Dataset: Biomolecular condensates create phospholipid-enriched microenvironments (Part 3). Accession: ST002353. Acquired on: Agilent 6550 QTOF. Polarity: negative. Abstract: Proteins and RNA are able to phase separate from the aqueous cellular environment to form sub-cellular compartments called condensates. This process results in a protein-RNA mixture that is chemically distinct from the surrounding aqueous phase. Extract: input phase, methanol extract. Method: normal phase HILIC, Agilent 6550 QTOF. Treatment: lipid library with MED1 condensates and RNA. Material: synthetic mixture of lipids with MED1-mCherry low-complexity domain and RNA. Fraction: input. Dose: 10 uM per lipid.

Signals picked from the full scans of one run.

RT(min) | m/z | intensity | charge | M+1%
26.95 | 87.007 | 1.3e4 | - | -
26.95 | 431.090 | 1.1e4 | - | -
26.96 | 203.946 | 1.3e4 | - | -
27.03 | 259.002 | 1.3e4 | - | -
27.13 | 921.231 | 1.2e4 | - | -
27.14 | 231.050 | 1.3e4 | - | -
27.14 | 1255.280 | 1.3e4 | - | -
27.14 | 351.039 | 1.2e4 | - | -
27.14 | 393.010 | 1.1e4 | - | -
27.16 | 230.988 | 1.3e4 | - | -
27.16 | 332.040 | 1.2e4 | - | -
27.18 | 147.008 | 1.8e4 | - | -
27.23 | 358.998 | 1.4e4 | - | -
27.23 | 406.094 | 1.2e4 | - | -
27.26 | 203.946 | 1.1e4 | - | -
27.28 | 72.993 | 1.2e4 | - | -
27.33 | 431.090 | 1.2e4 | - | -
27.61 | 259.003 | 1.3e4 | - | -
27.69 | 942.211 | 1.6e4 | - | -
27.69 | 289.270 | 1.6e4 | - | -
27.72 | 88.988 | 1.6e4 | - | -
27.77 | 120.035 | 1.4e4 | - | -
27.79 | 289.262 | 1.6e4 | - | -
27.87 | 419.109 | 1.4e4 | - | -
27.89 | 163.041 | 1.3e4 | - | -
27.92 | 237.038 | 2.4e4 | - | -
27.92 | 303.055 | 1.4e4 | - | -
27.99 | 177.000 | 1.8e4 | - | -
28.00 | 185.155 | 1.5e4 | - | -
28.14 | 349.056 | 1.4e4 | - | -
28.19 | 350.051 | 1.7e4 | - | -
28.22 | 192.992 | 1.6e4 | - | -
28.32 | 147.008 | 1.5e4 | - | -
28.35 | 133.011 | 1.7e4 | - | -
28.45 | 180.991 | 1.8e4 | - | -
28.48 | 289.273 | 1.9e4 | - | -
28.60 | 202.998 | 1.6e4 | - | -
28.65 | 180.991 | 1.5e4 | - | -
28.72 | 935.200 | 1.5e4 | - | -
28.72 | 171.102 | 1.4e4 | - | -
28.86 | 289.273 | 1.9e4 | - | -
28.90 | 309.034 | 1.5e4 | - | -
